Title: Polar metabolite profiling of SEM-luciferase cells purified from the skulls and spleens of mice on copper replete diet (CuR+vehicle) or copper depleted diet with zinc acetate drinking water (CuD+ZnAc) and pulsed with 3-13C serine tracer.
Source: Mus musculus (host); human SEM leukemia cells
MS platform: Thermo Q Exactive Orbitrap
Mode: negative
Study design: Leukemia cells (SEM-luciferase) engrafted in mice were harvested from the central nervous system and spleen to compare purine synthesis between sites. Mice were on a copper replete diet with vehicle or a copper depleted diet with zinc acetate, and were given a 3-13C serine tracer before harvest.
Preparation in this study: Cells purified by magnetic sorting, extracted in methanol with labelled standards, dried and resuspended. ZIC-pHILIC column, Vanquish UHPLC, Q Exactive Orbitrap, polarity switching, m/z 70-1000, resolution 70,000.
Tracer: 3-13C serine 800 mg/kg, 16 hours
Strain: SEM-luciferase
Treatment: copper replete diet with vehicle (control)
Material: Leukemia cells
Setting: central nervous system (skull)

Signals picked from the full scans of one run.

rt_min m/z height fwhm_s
0.49 94.981 9.7e6 6
0.69 94.981 9.9e6 11
1.04 94.981 1.2e7 27
1.57 94.981 1.2e7 10
1.68 885.557 6.6e6 16
1.74 94.981 1.4e7 17
1.78 283.265 2.6e7 17
1.80 281.249 7.4e6 17
1.82 255.234 3.2e7 17
1.82 227.202 1.7e7 16
1.84 293.177 2.4e7 17
1.84 138.020 8.8e6 11
1.84 347.036 6.0e6 21
1.87 368.072 5.3e6 17
1.89 538.155 1.3e7 20
1.89 847.007 1.1e7 16
1.89 374.247 8.7e6 21
1.89 309.172 8.6e6 17
1.89 332.007 5.7e6 18
1.89 349.010 4.8e6 22
1.91 422.998 3.9e8 21
1.91 379.008 3.1e8 21
1.91 226.019 1.2e8 23
1.91 153.997 7.1e7 25
1.91 333.015 3.1e7 18
1.91 242.014 2.2e7 23
1.91 306.986 2.1e7 23
1.91 350.976 1.9e7 21
1.91 454.970 5.6e6 22
1.93 547.964 1.2e7 13
1.99 157.124 9.7e6 21
2.01 258.008 5.3e6 16
2.03 205.160 7.0e6 28
2.06 242.177 4.7e7 11
2.06 143.108 8.4e6 14
2.12 228.161 5.7e6 9
2.12 129.092 5.3e6 10
2.16 94.981 1.5e7 33
2.20 115.077 9.1e6 3
2.22 422.117 2.8e7 7
2.22 138.020 1.0e7 22
2.22 120.999 6.7e6 5
2.22 400.122 6.0e6 7
2.24 129.056 5.6e6 10
2.24 192.013 4.9e6 11
2.26 155.986 4.5e7 10
2.26 135.057 2.3e7 10
2.26 161.036 1.3e7 10
2.26 141.983 9.1e6 10
2.28 199.976 1.2e7 10
2.35 112.986 1.5e7 9
2.47 169.992 3.6e7 20
2.47 170.002 2.6e7 6
2.47 120.999 9.5e6 11
2.47 161.990 7.4e6 44
2.47 136.994 7.4e6 42
2.49 150.002 1.2e7 45
2.50 646.989 1.2e7 28
2.50 190.055 6.1e6 16
2.56 122.007 5.5e6 44
2.56 138.986 5.1e6 7
2.60 148.994 7.7e7 45
2.62 446.973 6.9e7 33
2.62 222.982 6.9e7 39
2.64 366.971 1.0e7 14
2.64 147.020 9.3e6 44
2.64 194.012 5.6e6 53
2.66 178.993 2.4e8 45
2.66 121.030 8.7e6 17
2.68 94.981 1.4e7 22
2.68 149.998 5.5e6 39
2.70 164.989 4.2e7 45
2.70 120.999 9.5e6 24
2.70 220.019 6.0e6 46
2.72 126.968 1.7e7 6
2.73 193.008 6.3e7 49
2.73 94.981 1.3e7 15
2.79 458.911 4.3e7 20
2.79 123.009 2.1e7 7
2.79 107.992 1.9e7 8
2.81 152.972 6.8e6 20
2.85 365.976 4.2e7 15
2.85 136.004 2.3e7 22
2.85 382.949 1.8e7 21
2.85 274.985 1.8e7 17
2.85 170.958 1.6e7 23
2.85 82.996 1.5e7 31
2.85 167.989 5.8e6 23
2.85 149.998 4.7e6 7
2.87 426.939 5.0e8 19
2.87 184.962 1.5e8 24
2.87 154.963 1.0e8 24
2.87 228.951 6.7e7 24
2.87 126.968 3.8e7 21
2.87 292.965 3.6e7 24
2.87 142.963 3.6e7 24
2.87 338.959 2.6e7 19
2.87 114.968 1.5e7 24
2.87 378.989 1.1e7 14
2.87 381.971 9.3e6 14
2.87 153.993 8.1e6 9
2.89 153.007 8.1e6 25
2.89 150.986 4.7e6 13
2.91 410.961 4.1e7 16
2.91 123.009 2.6e7 13
2.91 291.957 7.2e6 22
2.91 212.965 5.3e6 14
2.91 200.957 5.2e6 24
2.93 122.991 6.1e7 13
2.94 124.994 1.8e7 16
2.96 319.970 2.1e7 21
2.96 111.995 1.3e7 77
2.98 107.992 2.6e7 15
2.98 289.954 1.2e7 22
2.98 155.977 1.0e7 31
2.98 113.961 6.1e6 18
3.00 822.915 1.3e7 34
3.00 416.948 7.9e6 16
3.02 229.959 1.4e7 45
3.02 112.987 9.5e6 80
3.04 110.991 2.0e8 42
3.04 257.995 2.1e7 24
3.04 154.985 9.6e6 103
3.04 185.969 8.2e6 108
3.06 153.993 9.9e6 39
3.06 218.104 9.3e6 22
3.10 122.991 7.9e7 10
3.10 168.984 3.8e7 96
3.10 123.986 5.2e6 45
3.12 189.992 8.4e6 23
3.12 257.960 5.8e6 17
3.14 152.989 2.0e8 108
3.14 206.990 7.5e6 18
3.14 520.965 6.9e6 13
3.15 812.925 1.1e7 42
3.15 135.987 1.0e7 52
3.17 107.992 2.5e7 44
3.17 261.991 4.8e6 11
3.21 171.015 8.6e6 104
3.21 257.873 7.5e6 95
3.23 258.985 5.6e8 105
3.23 273.977 7.9e7 105
3.23 122.991 7.4e7 19
3.23 198.990 1.8e7 107
3.23 175.010 8.4e6 101
3.23 164.018 5.8e6 50
3.23 208.974 5.3e6 48
3.23 246.986 5.2e6 94
3.25 129.020 8.3e6 14
3.27 198.002 5.0e6 83
3.29 203.995 1.2e7 100
3.31 305.971 7.2e6 102
3.33 232.974 5.5e7 104
3.33 217.987 2.6e7 102
3.33 153.993 8.3e6 33
3.33 258.091 6.2e6 24
3.35 257.971 3.3e7 105
3.35 257.968 3.0e7 107
3.35 257.964 1.2e7 102
3.35 162.002 1.0e7 37
3.37 244.974 1.8e7 85
3.37 106.996 1.4e7 49
3.38 204.979 1.3e7 97
3.38 134.007 6.5e6 8
3.40 197.481 1.0e7 52
3.40 306.968 5.8e6 7
3.40 174.984 4.9e6 55
3.44 257.982 4.0e9 107
3.44 259.985 4.3e8 105
3.44 259.978 3.6e8 105
3.44 350.976 3.3e8 103
3.44 275.980 9.1e7 107
3.44 138.020 3.5e7 105
3.44 274.980 1.3e7 96
3.44 154.996 6.6e6 9
3.46 138.986 5.9e8 105
3.46 169.992 2.3e8 104
3.46 197.987 2.3e8 107
3.46 199.983 1.4e7 104
3.46 301.012 1.1e7 97
3.46 277.976 9.7e6 99
3.48 229.987 2.3e8 105
3.48 230.982 1.4e7 99
3.48 201.002 1.0e7 92
3.48 177.979 5.5e6 84
3.50 234.970 6.3e6 55
3.54 261.996 6.2e6 21
3.54 138.990 5.3e6 25
3.56 233.982 3.9e7 105
3.56 258.000 1.1e7 48
3.56 226.010 5.4e6 19
3.58 303.975 7.1e7 105
3.58 261.982 3.3e7 101
3.58 199.010 2.4e7 105
3.58 170.995 2.0e7 103
3.59 139.990 3.8e7 22
3.59 212.984 7.8e6 75
3.61 234.985 6.0e6 46
3.63 110.991 1.5e8 36
3.63 172.023 1.4e7 99
3.69 261.975 9.9e6 10
3.69 395.001 6.6e6 40
3.69 306.968 5.5e6 11
3.71 231.990 3.8e7 108
3.71 171.988 1.3e7 100
3.71 256.974 6.0e6 68
3.71 139.986 5.6e6 101
3.73 242.982 2.6e7 104
3.73 394.988 1.1e7 18
3.73 201.992 9.5e6 91
3.73 201.021 4.7e6 99
3.75 164.072 1.1e7 26
3.75 353.975 6.3e6 31
3.77 87.885 2.4e7 37
3.77 87.884 1.5e7 34
3.77 394.932 9.8e6 89
3.82 151.981 1.1e7 69
3.82 154.997 5.3e6 47
3.84 396.971 4.6e7 24
3.84 245.982 2.5e7 103
3.84 214.987 5.8e6 32
3.86 200.018 3.5e7 104
3.86 106.996 1.4e7 29
3.86 215.995 9.4e6 97
3.86 228.997 8.6e6 73
3.88 227.005 2.6e7 101
3.88 308.991 9.5e6 92
3.90 139.989 3.8e7 14
3.90 155.993 2.6e7 101
3.90 306.967 6.5e6 10
3.92 260.988 4.4e7 105
3.92 275.973 8.9e6 78
3.96 205.987 4.4e7 107
3.96 174.002 5.4e6 55
3.98 308.982 6.7e7 96
3.98 397.965 4.4e7 92
3.98 155.001 3.8e7 101
3.98 87.885 2.7e7 11
3.98 394.993 2.2e7 88
3.98 257.993 1.4e7 10
3.98 791.001 5.7e6 8
4.00 122.991 6.7e7 50
4.00 236.969 5.0e6 28
4.01 216.979 1.7e7 102
4.01 352.982 6.1e6 96
4.03 394.966 3.3e9 94
4.03 98.743 5.9e6 92
4.03 395.176 5.4e6 53
4.07 196.979 7.1e7 104
4.07 140.982 2.9e7 107
4.07 213.992 1.7e7 103
4.09 232.993 5.9e6 42
4.13 87.997 9.4e6 45
4.13 791.018 6.4e6 41
4.15 258.000 9.9e6 39
4.17 394.988 1.5e7 26
4.17 304.979 1.2e7 99
4.17 123.999 1.1e7 100
4.19 306.986 7.3e8 103
4.19 395.970 5.3e8 94
4.19 398.968 8.8e6 52
4.21 394.940 2.4e7 94
4.24 153.997 5.4e8 103
4.26 309.986 1.0e7 89
4.26 398.957 7.4e6 31
4.28 260.993 3.4e7 89
4.28 795.941 6.8e6 49
4.30 87.884 2.3e7 29
4.32 258.096 5.8e6 15
4.34 124.994 1.0e7 41
4.34 260.969 6.2e6 21
4.34 207.983 5.5e6 25
4.36 790.943 9.5e8 66
4.36 87.885 3.5e7 30
4.36 151.981 1.1e7 32
4.36 321.986 6.3e6 21
4.36 225.997 5.2e6 21
4.38 396.962 2.9e8 94
4.38 276.989 4.6e7 77
4.40 197.978 9.1e6 45
4.40 87.995 5.9e6 45
4.40 174.984 4.9e6 30
4.42 258.091 5.8e6 53
4.42 278.984 5.4e6 70
4.44 791.002 7.9e6 22
4.44 154.997 5.6e6 18
4.45 277.996 9.0e6 81
4.45 228.979 7.9e6 13
4.45 257.960 5.2e6 15
4.47 139.990 3.8e7 16
4.51 110.991 1.3e8 21
4.51 106.996 1.2e7 30
4.53 228.013 3.4e7 29
4.53 89.025 2.3e7 5
4.53 272.003 1.1e7 37
4.55 269.040 1.1e7 41
4.57 184.962 6.4e6 31
4.59 181.992 6.0e6 37
4.61 148.994 6.0e6 37
4.63 130.088 2.7e7 10
4.65 178.993 1.6e7 45
4.66 110.991 8.9e7 8
4.66 908.023 1.0e7 18
4.68 89.025 3.1e7 10
4.68 147.030 7.3e6 21
4.68 137.105 6.5e6 21
4.68 325.185 5.8e6 49
4.70 130.088 2.9e7 15
4.70 107.992 8.9e6 19
4.76 110.991 5.7e7 5
4.76 89.025 3.0e7 5
4.76 129.020 7.2e6 22
4.82 110.991 5.0e7 6
4.82 426.939 2.1e7 54
4.84 311.170 5.3e6 49
4.84 339.201 5.0e6 33
4.97 203.083 1.9e7 21
4.97 275.014 1.4e7 94
5.01 139.990 9.2e6 29
5.03 148.044 1.0e7 22
5.07 362.994 1.6e7 96
5.20 416.948 8.1e6 94
5.22 89.025 4.5e7 62
5.22 177.041 9.2e6 21
5.28 110.991 2.4e7 15
5.31 129.020 1.5e7 11
5.39 142.999 1.6e7 6
5.43 99.009 8.5e6 9
5.43 112.988 7.8e6 8
5.45 129.020 2.9e7 8
5.47 87.885 5.8e6 25
5.49 233.031 1.4e7 36
5.51 142.999 2.1e7 21
5.52 112.988 9.5e6 20
5.54 111.009 1.0e7 25
5.54 145.015 5.6e6 22
5.54 394.988 5.4e6 44
5.56 129.020 3.1e7 9
5.58 173.010 2.2e7 26
5.58 99.009 9.0e6 15
5.62 116.072 1.3e7 6
5.62 758.972 1.0e7 93
5.62 391.034 8.2e6 30
5.62 289.038 5.4e6 28
5.89 116.072 5.6e7 23
6.00 114.056 1.1e8 21
6.00 115.060 6.7e6 20
6.04 75.009 8.3e6 5
6.06 128.036 1.3e7 18
6.06 520.965 1.1e7 10
6.08 124.992 8.6e6 6
6.08 110.991 5.1e6 28
6.12 586.995 9.4e6 16
6.14 89.025 1.2e7 11
6.16 75.009 8.0e6 13
6.18 138.986 1.5e7 29
6.20 128.036 1.2e7 8
6.21 364.992 1.2e8 14
6.21 146.046 1.6e7 15
6.21 124.992 8.9e6 10
6.21 189.041 5.8e6 16
6.23 173.010 2.7e7 16
6.23 274.001 1.7e7 8
6.23 152.996 1.6e7 14
6.23 119.035 5.7e6 18
6.23 123.999 5.2e6 63
6.23 383.048 5.1e6 38
6.23 321.002 4.9e6 11
6.23 230.011 4.8e6 8
6.25 333.020 8.7e6 13
6.25 101.025 6.8e6 40
6.27 181.992 9.5e6 23
6.27 303.037 7.7e6 17
6.29 261.062 1.5e8 16
6.29 105.020 4.8e7 13
6.29 191.020 3.9e7 36
6.29 129.020 3.6e7 29
6.29 171.030 2.9e7 17
6.29 461.076 8.1e6 20
6.31 180.067 8.3e7 13
6.31 190.094 8.8e6 14
6.31 219.032 6.0e6 11
6.31 138.002 4.9e6 25
6.33 375.075 5.1e6 14
6.37 94.981 6.4e6 9
6.39 130.015 9.8e6 7
6.41 147.030 1.5e7 67
6.41 323.063 1.4e7 22
6.41 128.036 7.7e6 44
6.42 259.047 8.0e6 25
6.42 311.170 7.6e6 68
6.48 130.015 1.3e7 6
6.50 135.030 9.4e6 18
6.50 145.015 4.9e6 13
6.54 190.036 1.9e7 67
6.54 325.185 9.5e6 67
6.62 130.015 1.4e7 24
6.64 129.020 2.3e7 10
6.65 167.021 2.2e7 5
6.65 287.053 1.3e7 14
